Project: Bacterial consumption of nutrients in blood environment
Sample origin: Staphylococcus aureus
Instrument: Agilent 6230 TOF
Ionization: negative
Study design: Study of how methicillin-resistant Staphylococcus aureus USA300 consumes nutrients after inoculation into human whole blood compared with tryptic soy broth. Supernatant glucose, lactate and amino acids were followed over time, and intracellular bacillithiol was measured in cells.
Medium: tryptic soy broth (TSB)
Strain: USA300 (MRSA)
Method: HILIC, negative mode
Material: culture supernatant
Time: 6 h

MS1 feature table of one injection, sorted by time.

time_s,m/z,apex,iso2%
109,429.161,3.4e4,-
109,221.031,7.5e3,-
110,404.996,4.3e4,-
110,844.241,3.3e4,-
110,599.123,3.2e4,-
110,138.979,3.1e4,-
110,330.049,2.6e4,-
110,953.349,2.0e4,-
110,882.278,1.8e4,-
110,124.958,1.1e4,-
110,79.957,7.7e3,-
110,854.283,5.7e3,-
111,686.174,4.1e4,-
111,620.930,3.3e4,-
111,759.224,2.4e4,-
111,382.100,2.3e4,-
111,856.227,2.3e4,-
111,476.106,1.1e4,-
111,321.022,1.1e4,-
111,569.165,1.1e4,-
111,470.088,9.5e3,-
111,1022.377,9.0e3,-
112,992.266,4.3e4,17
112,698.226,3.5e4,-
112,386.034,3.1e4,-
112,396.034,2.8e4,-
112,316.035,2.2e4,-
112,142.928,1.9e4,-
112,266.967,1.9e4,-
112,480.079,1.7e4,-
112,444.090,1.6e4,-
112,436.148,1.6e4,-
112,133.922,1.6e4,-
112,670.170,1.5e4,-
112,664.253,1.4e4,-
112,658.172,1.4e4,-
112,474.105,1.3e4,-
112,534.128,1.0e4,-
112,491.230,9.9e3,-
112,362.026,9.5e3,-
112,644.058,9.3e3,-
112,271.031,9.2e3,-
112,601.171,8.6e3,-
112,538.183,8.6e3,-
112,666.151,8.6e3,-
112,193.026,8.5e3,-
112,742.038,7.8e3,-
112,447.019,7.4e3,-
112,1014.142,7.2e3,-
112,695.257,6.7e3,-
112,596.210,6.3e3,-
112,113.934,6.2e3,-
113,360.033,4.0e4,-
113,115.920,2.8e4,-
113,1090.242,2.4e4,-
113,585.106,1.8e4,-
113,407.131,1.5e4,-
113,271.992,1.5e4,-
113,439.121,1.2e4,-
113,423.024,1.2e4,-
113,210.032,1.1e4,-
113,1112.225,9.0e3,-
113,505.245,9.0e3,-
113,537.106,8.6e3,-
113,351.071,8.2e3,-
113,458.012,6.9e3,-
113,379.063,5.7e3,-
114,114.933,2.7e4,-
114,1065.925,2.4e4,-
114,116.925,8.5e3,-
114,234.984,7.5e3,-
114,603.199,6.5e3,-
114,363.108,6.5e3,-
115,409.144,4.2e4,-
115,343.028,3.6e4,-
115,136.862,3.5e4,-
115,238.986,3.0e4,-
115,565.187,2.4e4,-
115,544.994,2.1e4,-
115,501.139,2.1e4,-
115,642.971,1.8e4,-
115,267.057,1.1e4,-
115,135.029,9.8e3,-
115,185.054,9.5e3,-
115,447.024,7.2e3,-
115,644.165,7.1e3,-
115,130.929,6.9e3,-
115,782.349,6.7e3,-
115,541.249,6.4e3,-
115,399.080,6.2e3,-
116,283.032,4.0e4,-
116,388.063,3.8e4,-
116,523.012,3.4e4,-
116,647.064,3.1e4,-
116,381.013,2.8e4,-
116,497.161,2.1e4,-
116,459.170,1.9e4,-
116,455.086,1.9e4,-
116,413.101,1.5e4,-
116,1158.987,1.3e4,-
116,557.141,9.5e3,-
116,473.094,7.9e3,-
116,723.278,7.6e3,-
116,365.047,7.3e3,-
116,196.054,7.0e3,-
116,429.072,6.4e3,-
116,626.219,6.3e3,-
116,273.991,5.8e3,-
117,510.087,3.3e4,-
117,567.148,1.9e4,-
117,602.197,1.8e4,-
117,454.110,1.8e4,-
117,889.070,1.6e4,-
117,1056.964,1.6e4,-
117,683.285,1.2e4,-
117,197.893,1.0e4,-
117,463.087,1.0e4,-
117,268.988,9.7e3,-
117,272.923,9.0e3,-
117,335.046,7.3e3,-
117,416.108,6.7e3,-
117,1003.297,6.4e3,-
117,590.177,6.2e3,-
117,735.227,6.1e3,-
118,671.135,4.8e4,-
118,517.132,2.4e4,-
118,352.889,1.5e4,-
118,395.128,1.4e4,-
118,1027.363,1.2e4,-
118,656.212,8.5e3,-
118,323.061,7.9e3,-
119,187.000,4.1e4,-
119,1125.340,3.8e4,18
119,282.961,1.9e4,-
119,212.910,1.8e4,-
119,334.879,1.4e4,-
119,329.011,1.3e4,-
119,437.049,1.1e4,-
119,891.385,1.1e4,-
119,252.952,1.1e4,-
119,624.208,8.8e3,-
119,251.043,7.9e3,-
120,432.856,8.3e3,-
120,669.269,6.7e3,-
121,215.065,5.0e4,-
121,747.129,3.4e4,8
121,987.046,2.6e4,-
121,527.173,2.1e4,-
122,1085.023,1.9e4,21
122,431.139,7.0e3,-
123,965.064,2.1e4,-
123,466.063,1.1e4,-
123,414.866,8.9e3,-
123,1183.001,6.1e3,-
124,554.173,8.7e3,-
124,368.084,8.0e3,-
124,454.137,7.4e3,-
125,469.099,1.0e4,-
125,725.240,1.0e4,-
125,748.916,6.1e3,-
126,628.955,4.5e4,-
127,530.979,2.3e4,-
127,413.024,1.7e4,-
127,606.974,9.5e3,-
127,726.933,8.1e3,-
127,846.894,7.5e3,-
128,453.137,3.3e4,-
128,442.088,3.2e4,-
128,582.182,1.7e4,-
128,250.970,1.3e4,-
128,571.129,1.2e4,-
128,566.220,1.1e4,-
128,152.995,6.0e3,-
133,293.928,4.9e4,-
133,608.835,2.9e4,-
133,768.019,2.4e4,-
133,483.147,1.7e4,-
133,143.977,8.8e3,-
133,865.996,5.8e3,-
134,550.083,4.9e4,-
134,632.789,9.0e3,-
134,783.066,5.8e3,-
135,467.153,3.0e4,-
135,421.005,2.9e4,7
135,565.131,1.9e4,-
135,1006.126,1.5e4,14
135,648.061,1.0e4,-
135,568.168,7.3e3,-
135,985.956,6.5e3,-
135,1021.629,5.9e3,-
136,586.853,2.2e4,-
136,810.171,1.9e4,-
136,513.157,1.9e4,-
136,788.192,1.5e4,-
136,670.040,1.3e4,-
136,414.876,1.2e4,-
136,354.124,7.9e3,-
136,887.975,6.2e3,-
137,908.149,3.0e4,16
137,1126.083,1.1e4,-
137,62.964,1.1e4,-
137,1038.006,6.4e3,-
137,428.098,6.2e3,-
138,494.256,8.6e3,-
139,496.073,1.2e4,-
139,144.974,1.1e4,-
139,398.095,1.1e4,-
139,839.092,8.8e3,-
139,811.175,5.7e3,-
140,621.156,3.4e4,11
140,439.122,8.7e3,-
140,537.099,7.9e3,-
141,523.179,3.0e4,13
141,335.960,2.0e4,-
141,907.059,1.6e4,-
141,689.125,1.4e4,-
142,809.081,4.5e4,10
142,233.946,4.1e4,-
142,711.105,2.5e4,-
142,608.194,1.3e4,-
142,929.040,9.8e3,-
142,1124.996,9.2e3,-
142,741.117,7.9e3,-
142,596.192,6.6e3,-
143,1027.017,1.5e4,-
143,624.192,1.5e4,-
143,851.212,6.8e3,-
145,1135.337,1.7e4,19
145,733.148,1.3e4,-
145,395.190,1.0e4,-
145,1037.360,9.3e3,-
145,1015.379,7.3e3,-
145,972.174,6.8e3,-
146,874.197,6.6e3,-
146,1069.145,6.2e3,-
147,635.170,1.5e4,-
147,490.880,5.8e3,-
148,482.057,1.9e4,-
148,971.169,1.9e4,-
148,583.198,1.7e4,-
149,873.192,1.8e4,-
149,717.803,1.4e4,-
149,1037.371,8.6e3,-
149,672.176,6.9e3,-
150,747.236,2.7e4,-
150,826.771,2.0e4,-
150,965.171,1.0e4,-
150,468.043,9.4e3,-
150,632.804,6.0e3,-
151,649.259,4.7e4,8
151,655.244,2.5e4,11
151,551.119,1.5e4,-
151,543.135,1.1e4,24
151,1091.126,7.5e3,-
151,766.792,6.7e3,-
151,394.101,6.4e3,-
152,384.080,3.2e4,-
152,453.137,2.5e4,-
152,510.159,2.1e4,-
152,668.815,2.0e4,-
152,867.195,1.0e4,-
152,269.086,8.9e3,-
152,584.195,8.3e3,-
152,551.282,8.2e3,-
152,873.902,7.1e3,-
153,584.189,7.1e3,-
153,475.030,7.1e3,-
153,308.011,6.6e3,-
154,179.055,2.4e4,-
154,512.070,1.8e4,-
154,655.966,1.7e4,-
154,652.222,1.6e4,-
154,619.826,1.4e4,-
154,777.783,1.1e4,-
154,946.728,1.0e4,-
154,651.096,8.9e3,-
154,1018.975,6.9e3,-
154,496.932,6.7e3,-
155,364.943,4.9e4,-
155,396.991,3.0e4,-
155,536.008,2.3e4,-
155,848.752,2.0e4,-
155,195.950,1.8e4,-
155,1115.948,1.6e4,-
155,553.120,1.4e4,-
155,679.806,1.4e4,-
155,98.972,1.2e4,-
155,375.011,8.9e3,-
155,250.972,7.7e3,-
155,429.032,7.3e3,-
155,394.957,7.2e3,-
155,739.785,7.2e3,-
155,499.121,6.9e3,-
155,608.149,6.1e3,-
155,570.837,5.8e3,-
156,469.102,2.2e4,-
156,439.040,1.6e4,-
156,365.047,1.3e4,-
156,557.990,1.3e4,-
156,345.021,1.0e4,-
156,504.054,8.8e3,-
156,505.245,8.4e3,-
156,491.230,8.0e3,-
156,775.926,7.0e3,-
156,1071.418,6.7e3,-
156,788.772,6.6e3,-
157,638.207,4.6e4,12
157,423.159,4.4e4,-
157,282.962,9.6e3,-
157,372.081,8.7e3,-
157,437.049,7.1e3,-
157,486.043,6.6e3,-
157,594.213,6.3e3,-
157,236.957,6.3e3,-
157,470.095,6.0e3,-
158,532.840,4.5e4,-
158,266.967,3.7e4,-
158,750.775,2.5e4,-
158,437.175,2.2e4,-
158,242.075,2.2e4,-
158,395.127,1.9e4,-
158,296.982,1.6e4,-
158,380.085,1.6e4,-
158,268.988,1.5e4,-
158,226.862,1.1e4,-
158,540.223,9.1e3,-
158,294.002,8.6e3,-
158,351.069,8.0e3,-
159,224.865,5.0e4,-
159,409.144,4.1e4,-
159,564.206,1.1e4,-
159,171.064,6.5e3,-
159,377.054,5.8e3,-
160,685.243,4.1e4,11
160,1017.971,2.8e4,-
160,587.255,2.4e4,-
160,264.946,1.6e4,-
160,168.986,1.5e4,-
160,254.911,1.4e4,-
160,311.167,1.1e4,-
160,478.064,1.1e4,-
160,424.154,1.1e4,-
160,581.092,1.0e4,-
160,326.989,1.0e4,-
160,171.009,9.8e3,-
160,941.314,9.2e3,-
160,291.046,8.4e3,-
160,308.014,7.0e3,-
160,198.896,5.8e3,-
161,669.982,4.9e4,-
161,701.047,1.1e4,-
161,540.168,1.1e4,-
161,325.182,1.1e4,-
161,426.162,9.9e3,-
161,294.871,9.7e3,-
161,1007.878,9.5e3,-
161,301.057,9.4e3,-
161,516.226,8.9e3,-
161,272.923,8.9e3,-
161,435.034,6.8e3,-
161,367.102,6.4e3,-
161,178.883,6.1e3,-
161,985.899,5.8e3,-
161,339.198,5.8e3,-
161,570.178,5.8e3,-
162,229.046,4.5e4,-
162,1056.964,3.0e4,-
162,550.024,2.9e4,-
162,146.922,2.2e4,-
162,1158.987,2.0e4,19
162,239.074,1.3e4,-
162,1057.886,1.3e4,-
162,498.055,1.0e4,-
162,499.136,8.6e3,-
162,603.073,7.8e3,-
162,573.009,7.7e3,-
162,396.071,6.2e3,-
163,400.075,4.2e4,-
163,789.941,2.0e4,-
163,197.894,1.5e4,-
163,231.044,1.5e4,-
163,887.918,1.4e4,-
163,130.928,1.3e4,-
163,154.967,1.1e4,-
163,1009.159,8.3e3,-
163,529.126,7.6e3,-
163,184.983,6.6e3,-
163,1037.986,5.9e3,-
163,265.136,5.8e3,-
164,159.964,3.1e4,-
164,1066.927,1.9e4,-
164,166.968,1.8e4,-
164,455.103,1.4e4,-
164,362.026,9.8e3,-
164,670.987,6.7e3,-
165,612.157,1.7e4,-
165,568.200,1.7e4,-
165,174.946,6.3e3,-
165,665.163,5.9e3,-
165,226.013,5.7e3,-
